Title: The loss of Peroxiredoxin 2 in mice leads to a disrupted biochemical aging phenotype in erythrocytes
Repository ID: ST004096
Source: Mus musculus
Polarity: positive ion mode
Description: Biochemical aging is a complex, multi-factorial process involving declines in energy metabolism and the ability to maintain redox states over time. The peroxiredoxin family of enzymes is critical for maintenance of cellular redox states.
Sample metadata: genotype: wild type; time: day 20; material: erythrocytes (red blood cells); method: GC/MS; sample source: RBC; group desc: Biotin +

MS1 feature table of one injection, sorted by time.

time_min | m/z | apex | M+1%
16.95 | 163.0 | 6.7e4 | -
16.95 | 429.7 | 6.3e4 | -
16.95 | 197.2 | 6.1e4 | -
16.95 | 430.2 | 9.9e4 | -
16.95 | 210.1 | 6.1e4 | -
16.95 | 284.3 | 5.9e4 | -
16.96 | 132.5 | 1.6e5 | -
16.96 | 340.4 | 1.4e5 | -
16.96 | 134.8 | 6.3e4 | -
16.97 | 205.4 | 1.4e5 | -
16.97 | 280.5 | 1.7e5 | -
16.97 | 204.3 | 1.2e5 | -
16.97 | 59.2 | 6.9e4 | -
16.97 | 146.6 | 2.4e5 | -
16.97 | 78.0 | 6.2e4 | -
16.98 | 193.2 | 1.6e5 | -
16.98 | 355.8 | 8.2e4 | -
16.98 | 416.2 | 5.9e4 | -
16.98 | 95.6 | 1.4e5 | -
16.99 | 144.9 | 7.4e4 | -
17.00 | 146.2 | 9.0e4 | -
17.01 | 280.2 | 1.2e5 | -
17.01 | 77.1 | 7.8e4 | -
17.01 | 176.1 | 7.7e4 | -
17.01 | 279.2 | 7.7e4 | -
17.01 | 117.0 | 6.3e4 | -
17.02 | 264.7 | 5.9e4 | -
17.02 | 415.2 | 1.1e5 | -
17.02 | 72.3 | 1.8e5 | -
17.02 | 190.2 | 6.3e4 | -
17.02 | 149.3 | 6.2e4 | -
17.03 | 248.9 | 8.0e4 | -
17.03 | 400.2 | 6.5e4 | -
17.03 | 203.3 | 5.9e4 | -
17.04 | 340.2 | 1.2e5 | -
17.04 | 269.1 | 7.3e4 | 20
17.04 | 266.1 | 6.6e4 | -
17.04 | 96.0 | 2.7e5 | -
17.04 | 197.2 | 7.6e4 | -
17.04 | 398.5 | 5.9e4 | -
17.05 | 251.1 | 9.5e4 | -
17.05 | 329.0 | 6.4e4 | -
17.05 | 119.1 | 8.5e4 | -
17.06 | 132.7 | 1.1e5 | -
17.06 | 146.3 | 9.2e4 | -
17.06 | 431.3 | 8.0e4 | -
17.06 | 162.7 | 7.4e4 | -
17.06 | 279.7 | 7.8e4 | -
17.07 | 249.2 | 8.8e4 | -
17.07 | 210.2 | 7.4e4 | -
17.07 | 165.1 | 6.7e4 | -
17.07 | 197.1 | 6.6e4 | -
17.07 | 325.3 | 1.4e5 | -
17.07 | 177.0 | 9.0e4 | -
17.07 | 416.0 | 6.4e4 | -
17.07 | 118.8 | 6.3e4 | -
17.07 | 280.4 | 1.5e5 | -
17.07 | 204.7 | 1.1e5 | -
17.07 | 115.0 | 6.4e4 | -
17.08 | 205.9 | 2.2e5 | -
17.08 | 265.1 | 1.6e5 | -
17.09 | 417.2 | 8.0e4 | -
17.09 | 401.2 | 7.1e4 | -
17.09 | 72.1 | 1.4e5 | -
17.09 | 135.1 | 1.2e5 | -
17.09 | 81.0 | 6.6e4 | -
17.09 | 131.0 | 6.4e4 | -
17.09 | 284.1 | 6.1e4 | -
17.10 | 430.2 | 7.3e4 | -
17.11 | 119.0 | 1.1e5 | -
17.11 | 415.2 | 9.4e4 | -
17.11 | 117.0 | 6.5e4 | -
17.12 | 355.1 | 1.5e5 | -
17.12 | 210.2 | 7.1e4 | -
17.12 | 204.8 | 1.2e5 | -
17.12 | 59.1 | 9.4e4 | -
17.12 | 134.1 | 6.2e4 | -
17.13 | 327.1 | 2.2e5 | -
17.13 | 340.6 | 2.1e5 | -
17.13 | 96.9 | 8.0e4 | -
17.14 | 205.3 | 1.5e5 | -
17.14 | 210.1 | 7.1e4 | -
17.14 | 194.1 | 7.0e4 | -
17.14 | 323.0 | 6.3e4 | -
17.14 | 146.0 | 5.9e4 | -
17.14 | 71.7 | 8.5e4 | -
17.14 | 163.0 | 7.2e4 | -
17.14 | 328.0 | 7.0e4 | -
17.15 | 72.3 | 2.0e5 | -
17.15 | 280.2 | 1.2e5 | -
17.15 | 324.5 | 7.4e4 | -
17.15 | 431.3 | 6.4e4 | -
17.15 | 354.3 | 5.9e4 | -
17.15 | 220.4 | 5.9e4 | -
17.16 | 146.2 | 1.1e5 | -
17.16 | 277.8 | 6.0e4 | -
17.17 | 190.6 | 1.8e5 | -
17.17 | 284.5 | 6.2e4 | -
17.17 | 313.3 | 6.1e4 | -
17.18 | 149.1 | 8.2e4 | -
17.18 | 343.9 | 6.0e4 | -
17.19 | 204.4 | 9.3e4 | -
17.19 | 293.1 | 7.4e4 | -
17.19 | 177.1 | 1.0e5 | -
17.19 | 135.2 | 8.9e4 | -
17.19 | 268.0 | 5.9e4 | -
17.20 | 195.2 | 8.0e4 | -
17.20 | 205.2 | 1.9e5 | -
17.20 | 251.1 | 7.1e4 | -
17.20 | 222.4 | 7.1e4 | -
17.20 | 194.3 | 6.6e4 | -
17.21 | 279.3 | 9.1e4 | -
17.22 | 132.3 | 9.3e4 | -
17.22 | 326.1 | 9.1e4 | -
17.22 | 429.9 | 7.6e4 | -
17.22 | 145.3 | 6.5e4 | -
17.22 | 324.1 | 6.1e4 | -
17.22 | 328.2 | 7.4e4 | -
17.22 | 356.2 | 6.7e4 | -
17.22 | 280.3 | 1.4e5 | -
17.22 | 87.9 | 6.9e4 | -
17.22 | 78.0 | 6.1e4 | -
17.23 | 197.0 | 7.1e4 | -
17.23 | 356.9 | 5.9e4 | -
17.24 | 96.8 | 9.8e4 | -
17.24 | 340.2 | 6.9e4 | -
17.24 | 326.5 | 9.5e4 | -
17.25 | 210.1 | 9.4e4 | -
17.26 | 203.5 | 8.6e4 | -
17.26 | 72.2 | 1.6e5 | -
17.26 | 146.2 | 1.2e5 | -
17.26 | 129.1 | 7.0e4 | -
17.26 | 197.3 | 6.9e4 | -
17.26 | 121.0 | 6.1e4 | -
17.26 | 326.0 | 6.0e4 | -
17.27 | 265.1 | 1.6e5 | -
17.27 | 189.0 | 7.4e4 | -
17.27 | 430.2 | 9.3e4 | -
17.27 | 253.2 | 6.1e4 | -
17.27 | 324.6 | 5.9e4 | -
17.28 | 95.7 | 1.2e5 | -
17.28 | 97.2 | 7.5e4 | -
17.28 | 165.0 | 7.1e4 | -
17.29 | 118.3 | 6.7e4 | -
17.29 | 431.2 | 6.4e4 | -
17.29 | 192.2 | 1.6e5 | -
17.30 | 145.7 | 8.5e4 | -
17.30 | 195.0 | 6.7e4 | -
17.30 | 146.6 | 2.4e5 | -
17.31 | 103.1 | 8.3e4 | -
17.31 | 430.2 | 8.1e4 | -
17.31 | 190.3 | 7.9e4 | -
17.31 | 163.0 | 7.3e4 | -
17.31 | 205.6 | 1.6e5 | -
17.31 | 194.1 | 6.3e4 | -
17.32 | 72.3 | 1.5e5 | -
17.32 | 326.1 | 9.5e4 | -
17.32 | 342.1 | 1.8e5 | -
17.32 | 384.9 | 5.9e4 | -
17.32 | 133.1 | 2.3e5 | -
17.32 | 325.1 | 1.6e5 | -
17.32 | 415.2 | 1.0e5 | -
17.32 | 135.1 | 9.0e4 | -
17.32 | 354.7 | 6.7e4 | -
17.33 | 340.6 | 1.7e5 | -
17.33 | 145.1 | 6.1e4 | -
17.33 | 416.1 | 6.0e4 | -
17.34 | 222.4 | 8.4e4 | -
17.34 | 249.7 | 6.2e4 | -
17.34 | 192.6 | 1.3e5 | -
17.34 | 203.1 | 6.4e4 | -
17.35 | 148.1 | 1.4e5 | -
17.35 | 357.1 | 9.6e4 | -
17.35 | 202.2 | 9.5e4 | -
17.35 | 253.1 | 9.4e4 | -
17.36 | 96.1 | 2.2e5 | -
17.36 | 205.4 | 1.2e5 | -
17.36 | 327.3 | 9.5e4 | 31
17.36 | 145.6 | 8.4e4 | -
17.36 | 203.7 | 6.2e4 | -
17.36 | 204.7 | 1.1e5 | -
17.36 | 117.0 | 8.1e4 | -
17.37 | 340.0 | 6.9e4 | -
17.37 | 77.1 | 6.7e4 | -
17.37 | 249.0 | 1.1e5 | -
17.37 | 279.8 | 9.2e4 | -
17.37 | 326.4 | 1.1e5 | -
17.37 | 401.0 | 7.8e4 | -
17.37 | 89.1 | 5.9e4 | -
17.38 | 132.8 | 2.4e5 | -
17.38 | 149.1 | 9.2e4 | -
17.38 | 251.0 | 8.0e4 | -
17.39 | 146.1 | 7.8e4 | -
17.39 | 313.3 | 7.0e4 | 33
17.39 | 311.2 | 2.3e5 | 33
17.39 | 266.3 | 1.1e5 | -
17.39 | 128.9 | 9.7e4 | -
17.39 | 161.1 | 5.9e4 | -
17.39 | 96.9 | 7.3e4 | -
17.40 | 264.5 | 6.2e4 | -
17.40 | 269.1 | 6.0e4 | -
17.41 | 146.4 | 1.8e5 | -
17.41 | 280.2 | 1.4e5 | -
17.41 | 279.2 | 6.0e4 | -
17.41 | 59.1 | 8.7e4 | -
17.41 | 71.0 | 7.1e4 | -
17.41 | 431.2 | 8.7e4 | -
17.42 | 205.1 | 1.7e5 | -
17.42 | 204.2 | 6.8e4 | -
17.43 | 190.6 | 1.5e5 | -
17.43 | 219.2 | 7.2e4 | -
17.44 | 134.1 | 9.6e4 | -
17.44 | 145.9 | 7.1e4 | -
17.45 | 119.1 | 7.5e4 | -
17.45 | 204.1 | 7.0e4 | -
17.45 | 135.1 | 9.4e4 | -
17.45 | 295.1 | 8.7e4 | -
17.45 | 145.3 | 6.7e4 | -
17.46 | 356.2 | 6.6e4 | -
17.46 | 283.2 | 1.9e5 | 26
17.46 | 329.1 | 6.1e4 | -
17.46 | 251.1 | 9.2e4 | -
17.46 | 103.0 | 6.7e4 | -
17.48 | 278.7 | 7.3e4 | -
17.48 | 280.0 | 1.2e5 | -
17.49 | 135.1 | 1.2e5 | -
17.49 | 266.1 | 6.8e4 | -
17.49 | 340.3 | 1.2e5 | -
17.49 | 148.0 | 8.2e4 | -
17.49 | 149.0 | 7.9e4 | -
17.49 | 146.3 | 1.3e5 | -
17.49 | 237.0 | 5.9e4 | -
17.50 | 55.0 | 7.9e4 | -
17.50 | 399.2 | 7.3e4 | -
17.50 | 203.2 | 1.0e5 | -
17.50 | 295.1 | 9.0e4 | -
17.50 | 401.1 | 8.4e4 | -
17.51 | 134.1 | 7.9e4 | -
17.51 | 430.9 | 7.7e4 | -
17.51 | 415.0 | 7.2e4 | -
17.51 | 163.0 | 7.1e4 | -
17.51 | 431.3 | 6.0e4 | -
17.51 | 177.1 | 1.1e5 | -
17.51 | 179.1 | 6.3e4 | -
17.51 | 268.3 | 5.9e4 | -
17.53 | 328.9 | 7.6e4 | -
17.54 | 149.1 | 8.9e4 | -
17.54 | 131.1 | 6.3e4 | -
17.54 | 190.2 | 6.9e4 | -
17.54 | 55.1 | 6.0e4 | -
17.55 | 339.7 | 7.8e4 | -
17.56 | 414.8 | 7.2e4 | -
17.56 | 161.3 | 8.4e4 | -
17.56 | 429.7 | 7.0e4 | -
17.56 | 115.0 | 6.8e4 | -
17.57 | 72.1 | 1.3e5 | -
17.57 | 95.4 | 8.4e4 | -
17.57 | 219.2 | 6.5e4 | -
17.58 | 103.0 | 7.0e4 | -
17.58 | 429.3 | 1.3e5 | -
17.58 | 354.9 | 1.2e5 | -
17.58 | 162.6 | 6.0e4 | -
17.59 | 251.1 | 9.2e4 | -
17.59 | 415.2 | 9.1e4 | -
17.59 | 71.3 | 8.3e4 | -
17.59 | 145.0 | 6.2e4 | -
17.59 | 265.1 | 1.4e5 | -
17.59 | 78.1 | 6.0e4 | -
17.60 | 97.0 | 6.4e4 | -
17.61 | 340.7 | 2.4e5 | -
17.61 | 325.2 | 1.8e5 | -
17.61 | 280.0 | 9.7e4 | -
17.61 | 253.1 | 7.1e4 | -
17.61 | 269.0 | 6.7e4 | -
17.61 | 343.1 | 1.4e5 | -
17.61 | 132.4 | 9.8e4 | -
17.61 | 134.2 | 6.6e4 | -
17.61 | 220.6 | 6.5e4 | -
17.61 | 324.8 | 1.2e5 | -
17.61 | 329.1 | 5.9e4 | -
17.62 | 430.1 | 1.1e5 | -
17.62 | 194.3 | 8.0e4 | -
17.62 | 248.7 | 8.7e4 | -
17.62 | 117.0 | 7.2e4 | -
17.63 | 401.1 | 7.3e4 | -
17.63 | 177.2 | 9.6e4 | -
17.63 | 400.8 | 6.0e4 | -
17.63 | 72.2 | 1.8e5 | -
17.63 | 148.1 | 1.5e5 | -
17.63 | 328.1 | 6.3e4 | -
17.64 | 340.3 | 9.0e4 | -
17.64 | 264.4 | 6.7e4 | -
17.64 | 59.1 | 9.9e4 | -
17.64 | 220.7 | 9.0e4 | -
17.64 | 77.2 | 8.3e4 | -
17.65 | 96.7 | 1.1e5 | -
17.65 | 118.9 | 1.0e5 | -
17.65 | 268.1 | 6.3e4 | -
17.65 | 135.1 | 1.0e5 | -
17.66 | 355.1 | 1.8e5 | -
17.66 | 239.2 | 6.8e4 | -
17.66 | 119.2 | 7.1e4 | -
17.66 | 356.2 | 1.0e5 | -
17.66 | 146.0 | 6.9e4 | -
17.66 | 197.3 | 6.0e4 | -
17.67 | 190.8 | 2.3e5 | -
17.67 | 430.2 | 9.7e4 | -
17.67 | 327.3 | 9.2e4 | -
17.68 | 72.5 | 2.4e5 | -
17.68 | 326.1 | 9.4e4 | -
17.68 | 249.1 | 9.2e4 | -
17.68 | 264.8 | 8.4e4 | -
17.69 | 415.2 | 8.6e4 | -
17.69 | 313.0 | 6.0e4 | 34
17.69 | 265.1 | 1.4e5 | -
17.69 | 195.0 | 7.4e4 | -
17.69 | 71.1 | 6.6e4 | -
17.69 | 103.0 | 6.5e4 | -
17.69 | 163.0 | 6.2e4 | -
17.70 | 190.3 | 9.6e4 | -
17.70 | 78.1 | 8.6e4 | -
17.70 | 429.3 | 1.8e5 | -
17.71 | 146.5 | 1.4e5 | -
17.71 | 251.2 | 6.5e4 | -
17.71 | 210.0 | 6.1e4 | -
17.71 | 402.1 | 6.3e4 | -
17.71 | 266.8 | 1.7e5 | -
17.71 | 355.3 | 1.2e5 | 38
17.71 | 326.5 | 8.1e4 | -
17.72 | 97.1 | 9.0e4 | -
17.72 | 223.3 | 5.9e4 | -
17.72 | 354.6 | 8.5e4 | -
17.72 | 134.2 | 7.9e4 | -
17.73 | 72.2 | 1.5e5 | -
17.73 | 204.3 | 1.0e5 | -
17.73 | 431.3 | 6.9e4 | 28
17.74 | 146.4 | 1.8e5 | -
17.74 | 266.2 | 9.3e4 | -
17.74 | 189.1 | 8.7e4 | -
17.74 | 194.1 | 6.3e4 | -
17.75 | 93.1 | 6.0e4 | -
17.75 | 205.9 | 1.8e5 | -
17.75 | 340.0 | 6.7e4 | -
17.75 | 324.4 | 6.7e4 | -
17.75 | 338.9 | 6.3e4 | -
17.75 | 162.7 | 5.9e4 | -
17.76 | 343.0 | 1.1e5 | -
17.76 | 118.9 | 8.1e4 | -
17.77 | 131.1 | 6.6e4 | -
17.77 | 72.1 | 1.3e5 | -
17.77 | 284.3 | 5.9e4 | -
17.78 | 220.7 | 1.0e5 | -
17.78 | 325.0 | 2.1e5 | -
17.78 | 280.5 | 1.5e5 | -
17.78 | 119.1 | 8.3e4 | -
17.78 | 117.0 | 7.0e4 | -
17.78 | 329.0 | 6.4e4 | 30
17.79 | 430.1 | 8.7e4 | -
17.79 | 78.0 | 6.6e4 | -
17.79 | 95.9 | 2.5e5 | -
17.79 | 96.6 | 1.2e5 | -
17.80 | 415.1 | 9.7e4 | -
17.80 | 179.1 | 6.2e4 | -
17.81 | 203.7 | 7.9e4 | -
17.81 | 249.0 | 1.0e5 | -
17.81 | 279.7 | 6.6e4 | -
17.81 | 268.2 | 6.0e4 | -
17.82 | 325.2 | 1.5e5 | -
17.82 | 429.4 | 1.1e5 | -
17.82 | 430.3 | 9.1e4 | -
17.83 | 177.1 | 1.1e5 | -
17.83 | 342.6 | 7.4e4 | -
17.83 | 210.2 | 7.3e4 | -
17.84 | 222.2 | 6.6e4 | -
17.84 | 416.6 | 6.4e4 | -
17.84 | 416.1 | 6.0e4 | -
17.85 | 220.9 | 1.8e5 | -
17.85 | 132.3 | 9.3e4 | -
17.85 | 251.1 | 8.3e4 | -
17.85 | 133.2 | 1.0e5 | -
17.85 | 356.2 | 7.7e4 | -
17.85 | 163.0 | 6.3e4 | -
17.85 | 339.2 | 6.1e4 | -
17.86 | 149.1 | 8.4e4 | -
17.86 | 133.9 | 6.7e4 | -
17.86 | 103.1 | 6.6e4 | -
17.86 | 145.2 | 6.1e4 | -
17.86 | 118.8 | 8.5e4 | -
17.86 | 340.0 | 6.6e4 | -
17.86 | 401.0 | 5.9e4 | -
17.86 | 95.3 | 7.5e4 | -
17.87 | 343.1 | 1.4e5 | -
17.87 | 204.2 | 8.4e4 | -
17.87 | 203.2 | 6.5e4 | -
17.88 | 279.5 | 6.1e4 | -
17.88 | 194.1 | 6.0e4 | -
17.88 | 280.4 | 1.9e5 | -
17.88 | 190.6 | 1.4e5 | -
17.88 | 431.2 | 7.4e4 | -
17.88 | 89.2 | 6.0e4 | -
